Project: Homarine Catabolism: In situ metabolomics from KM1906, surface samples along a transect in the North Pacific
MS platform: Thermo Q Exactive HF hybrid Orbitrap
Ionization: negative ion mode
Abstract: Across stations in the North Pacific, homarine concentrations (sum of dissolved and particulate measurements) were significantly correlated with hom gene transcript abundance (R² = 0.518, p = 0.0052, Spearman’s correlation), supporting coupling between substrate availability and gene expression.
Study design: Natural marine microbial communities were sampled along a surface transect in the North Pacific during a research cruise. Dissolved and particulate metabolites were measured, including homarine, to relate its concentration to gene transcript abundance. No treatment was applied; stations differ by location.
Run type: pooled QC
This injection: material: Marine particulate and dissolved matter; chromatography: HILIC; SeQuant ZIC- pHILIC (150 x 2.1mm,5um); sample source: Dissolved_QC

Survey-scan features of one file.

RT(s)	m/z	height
365	65.997	1.1e5
365	81.045	6.2e4
365	124.051	4.8e4
367	61.998	1.6e5
367	212.133	8.8e4
367	284.980	8.2e4
367	88.039	8.1e4
367	358.881	4.7e4
367	151.039	4.4e4
367	277.145	4.0e4
368	188.092	5.6e4
368	257.240	4.4e4
368	129.091	2.2e5
368	132.056	2.0e5
368	120.056	1.4e5
368	121.051	1.3e5
368	130.040	8.8e4
368	159.066	8.7e4
368	147.066	8.2e4
368	157.050	8.1e4
368	148.051	7.2e4
368	105.045	7.0e4
368	136.051	6.5e4
368	71.013	6.3e4
368	150.066	6.3e4
368	187.061	4.6e4
369	107.933	4.3e4
370	337.331	5.2e4
370	197.999	4.4e4
371	94.029	4.8e4
372	227.058	4.9e4
373	146.024	7.7e4
373	131.070	4.7e4
373	189.077	4.2e4
375	451.945	2.0e5
375	111.936	6.3e4
375	165.040	4.3e4
376	326.188	6.1e4
376	99.925	5.1e4
376	285.271	4.4e4
377	141.937	6.1e4
377	215.128	4.7e4
377	144.975	3.9e4
378	221.984	1.6e5
378	111.055	4.5e4
378	135.035	4.2e4
378	118.040	4.1e4
378	206.046	4.1e4
379	107.035	2.5e5
379	132.056	1.6e5
379	261.977	6.8e4
379	105.045	6.6e4
379	137.035	4.1e4
380	61.017	2.4e5
380	212.236	7.6e4
380	422.994	5.2e4
380	411.090	4.8e4
381	239.140	1.3e5
381	211.911	7.5e4
381	127.896	7.3e4
382	145.051	8.5e4
382	452.946	6.4e4
382	150.066	6.1e4
382	173.118	5.6e4
382	126.904	5.1e4
382	163.061	4.6e4
382	131.035	4.5e4
383	213.186	7.1e4
383	138.943	5.1e4
383	215.897	4.6e4
383	276.932	3.9e4
383	197.999	8.4e4
384	185.154	1.0e5
385	63.991	4.6e4
386	135.970	1.4e5
386	201.001	5.0e4
388	196.903	4.5e4
389	61.998	1.7e5
390	131.009	6.5e4
391	140.985	5.0e4
393	145.051	2.2e5
393	82.040	2.1e5
393	92.024	1.8e5
393	105.045	1.7e5
393	148.051	1.7e5
393	120.056	1.5e5
393	123.055	1.5e5
393	171.066	1.4e5
393	65.013	1.4e5
393	86.024	1.4e5
393	81.045	1.4e5
393	82.029	1.2e5
393	68.013	1.2e5
393	121.051	1.2e5
393	159.067	1.2e5
393	134.035	1.2e5
393	150.066	1.1e5
393	157.051	1.1e5
393	118.040	1.0e5
393	130.040	9.4e4
393	111.055	9.3e4
393	107.024	8.4e4
393	95.024	8.1e4
393	215.009	7.6e4
393	137.035	6.7e4
393	124.051	5.8e4
393	187.061	5.0e4
394	212.017	9.1e4
394	166.957	4.2e4
395	141.937	5.1e4
395	135.035	4.4e4
396	212.130	8.8e4
396	211.912	8.6e4
396	227.287	8.3e4
396	157.011	6.8e4
396	93.018	6.5e4
396	312.172	5.2e4
396	215.083	4.9e4
396	187.133	4.5e4
396	63.961	4.5e4
397	61.017	1.2e5
397	127.075	5.1e4
398	119.034	8.6e4
398	122.071	6.1e4
398	158.126	5.7e4
398	159.102	5.3e4
399	93.044	6.5e4
399	112.985	6.2e4
400	78.966	1.4e5
400	151.039	5.7e4
400	196.903	4.9e4
400	243.160	4.4e4
401	227.290	6.5e4
401	197.999	5.4e4
402	131.070	6.1e4
403	212.133	8.6e4
403	234.932	6.1e4
403	111.936	5.6e4
403	100.039	5.5e4
405	152.035	6.2e4
405	236.953	5.3e4
405	112.998	5.2e4
405	227.057	5.1e4
406	166.957	5.8e4
406	125.035	5.0e4
406	186.933	4.6e4
407	411.090	4.2e4
408	132.056	1.7e5
408	123.055	1.2e5
408	150.066	1.0e5
408	136.051	7.4e4
408	238.128	6.7e4
408	110.035	6.5e4
409	145.051	1.1e5
409	227.286	6.3e4
409	87.008	4.8e4
409	283.630	4.5e4
410	107.024	7.0e4
410	165.040	5.7e4
410	138.066	4.5e4
410	93.008	4.0e4
410	187.133	3.8e4
411	157.051	4.6e4
412	94.029	4.9e4
412	350.861	4.2e4
413	161.045	1.1e5
413	156.954	3.9e4
414	214.018	2.0e5
414	300.980	7.5e4
415	215.128	5.8e4
415	124.990	4.3e4
415	146.965	4.1e4
417	560.876	6.1e4
417	170.082	3.9e4
418	184.937	8.6e4
419	117.055	5.7e4
419	115.033	5.0e4
420	122.975	1.1e5
420	227.289	6.2e4
420	112.985	4.5e4
421	105.935	1.2e5
423	212.131	8.8e4
423	414.876	4.7e4
423	173.990	4.5e4
423	230.997	4.2e4
424	100.039	4.2e4
425	114.019	2.6e5
425	174.987	1.3e5
426	173.994	1.9e5
426	194.973	8.7e4
426	152.985	7.9e4
426	234.966	5.1e4
426	193.050	4.8e4
426	257.925	3.9e4
427	424.934	8.7e4
427	61.002	8.1e4
427	212.016	8.1e4
427	191.997	5.8e4
427	141.937	4.2e4
428	346.957	1.6e5
428	100.003	4.3e4
429	248.080	5.8e4
429	158.016	4.8e4
429	61.036	4.6e4
429	311.902	4.4e4
429	118.926	5.1e4
429	156.954	4.7e4
429	116.034	4.2e4
430	152.035	4.7e4
430	276.932	4.3e4
431	286.912	5.2e4
431	140.985	4.5e4
432	61.001	2.7e5
432	61.017	1.0e5
432	137.023	5.4e4
433	172.995	4.6e4
434	131.083	1.3e5
434	312.173	4.0e4
435	99.925	7.1e4
435	131.070	5.8e4
435	129.018	4.1e4
436	116.933	2.0e5
436	61.017	1.5e5
436	212.236	4.5e4
437	103.039	1.6e5
437	131.035	7.6e4
437	144.066	7.0e4
437	210.932	5.9e4
437	127.075	4.9e4
438	125.899	1.3e5
438	211.912	7.1e4
438	62.012	5.0e4
438	212.834	3.9e4
438	107.024	5.5e4
438	411.090	4.7e4
439	138.019	2.5e5
440	128.034	1.7e5
440	87.008	6.1e4
441	91.029	2.5e5
441	132.056	2.4e5
441	94.029	2.0e5
441	105.045	9.6e4
441	124.051	5.3e4
441	79.956	4.7e4
441	137.035	4.6e4
442	117.928	1.4e5
442	92.024	1.4e5
442	133.051	7.9e4
442	100.039	5.0e4
442	165.040	4.9e4
442	138.940	4.7e4
442	132.029	4.7e4
442	146.965	4.6e4
442	125.035	4.5e4
442	219.175	3.9e4
443	173.081	1.3e5
443	137.986	9.7e4
443	178.996	7.4e4
444	169.098	9.9e4
444	215.128	5.1e4
444	292.192	4.9e4
444	173.118	4.6e4
445	283.630	4.3e4
445	227.997	4.2e4
445	170.082	4.1e4
446	111.936	4.6e4
446	159.102	4.3e4
447	78.966	1.6e5
447	125.899	1.1e5
447	119.034	6.3e4
447	194.012	5.2e4
447	136.936	4.1e4
447	126.904	3.8e4
448	178.071	2.3e5
448	88.987	9.8e4
448	233.924	8.4e4
448	188.092	7.3e4
448	187.061	7.0e4
448	131.035	6.3e4
449	234.921	7.6e4
450	155.946	1.3e5
450	170.996	1.1e5
450	174.961	6.4e4
450	158.126	4.3e4
450	141.091	4.1e4
450	63.961	3.8e4
450	212.017	8.9e4
450	227.058	5.2e4
452	116.071	2.5e5
452	302.017	4.7e4
452	132.029	4.4e4
452	61.998	1.9e5
452	111.055	6.8e4
452	151.039	4.2e4
453	122.084	4.2e4
453	112.985	4.0e4
454	61.115	1.3e5
454	183.052	7.4e4
454	61.017	7.0e4
455	217.108	5.3e4
455	112.998	4.8e4
456	61.036	4.8e4
458	206.101	1.2e5
460	91.029	2.5e5
460	145.051	2.4e5
460	120.056	1.4e5
460	224.763	1.3e5
460	148.051	1.2e5
460	130.040	1.1e5
460	163.062	9.8e4
460	212.133	9.4e4
460	107.024	9.4e4
460	157.051	9.2e4
460	109.941	9.1e4
460	147.067	9.0e4
460	186.078	8.6e4
460	133.051	7.4e4
460	334.856	7.0e4
461	131.035	1.1e5
461	302.683	7.6e4
461	87.007	4.4e4
462	300.980	8.6e4
462	180.841	7.4e4
463	301.683	2.3e5
463	410.837	1.7e5
463	304.680	1.2e5
463	299.685	8.6e4
463	178.844	7.5e4
464	305.680	1.7e5
464	255.882	1.6e5
464	163.896	8.5e4
464	157.011	8.0e4
464	165.894	7.5e4
464	220.767	7.3e4
464	312.851	5.5e4
465	182.824	2.4e5
465	105.045	1.7e5
465	118.040	1.0e5
465	137.035	4.7e4
465	253.884	1.5e5
465	408.839	1.3e5
465	184.822	1.1e5
465	256.879	1.0e5
465	339.904	9.3e4
465	307.678	5.3e4
465	188.101	4.2e4
465	102.019	4.1e4
466	61.017	2.3e5
466	180.826	1.5e5
466	306.678	1.0e5
466	211.912	7.6e4
466	212.236	7.4e4
466	120.908	4.3e4
467	61.017	9.0e4
467	138.066	6.3e4
468	314.849	6.5e4
468	326.188	3.9e4
468	118.926	3.9e4
469	222.765	1.6e5
469	171.847	1.4e5
469	212.017	9.4e4
469	188.035	8.6e4
469	158.126	4.7e4
471	132.029	4.7e4
472	134.035	1.6e5
472	68.013	1.6e5
472	82.029	1.4e5
472	148.051	1.2e5
472	111.055	9.9e4
472	150.066	9.0e4
472	124.051	7.4e4
472	206.046	7.3e4
472	93.008	5.9e4
473	474.286	6.9e4
474	136.051	1.2e5
474	133.051	6.6e4
475	201.113	9.5e4
475	110.035	7.1e4
476	82.040	1.4e5
476	81.045	9.7e4
476	111.019	6.9e4
476	370.869	4.2e4
477	158.022	6.1e4
477	144.975	5.6e4
477	87.008	4.2e4
478	110.024	4.1e4
480	215.128	4.7e4
481	92.049	1.9e5
481	61.017	1.2e5
481	212.018	9.7e4
481	95.024	7.8e4
481	151.039	7.6e4
481	137.986	4.7e4
482	227.286	7.9e4
482	213.186	4.1e4
482	129.018	4.0e4
483	93.020	8.3e4
483	184.937	7.9e4
483	117.055	4.7e4
484	166.957	8.0e4
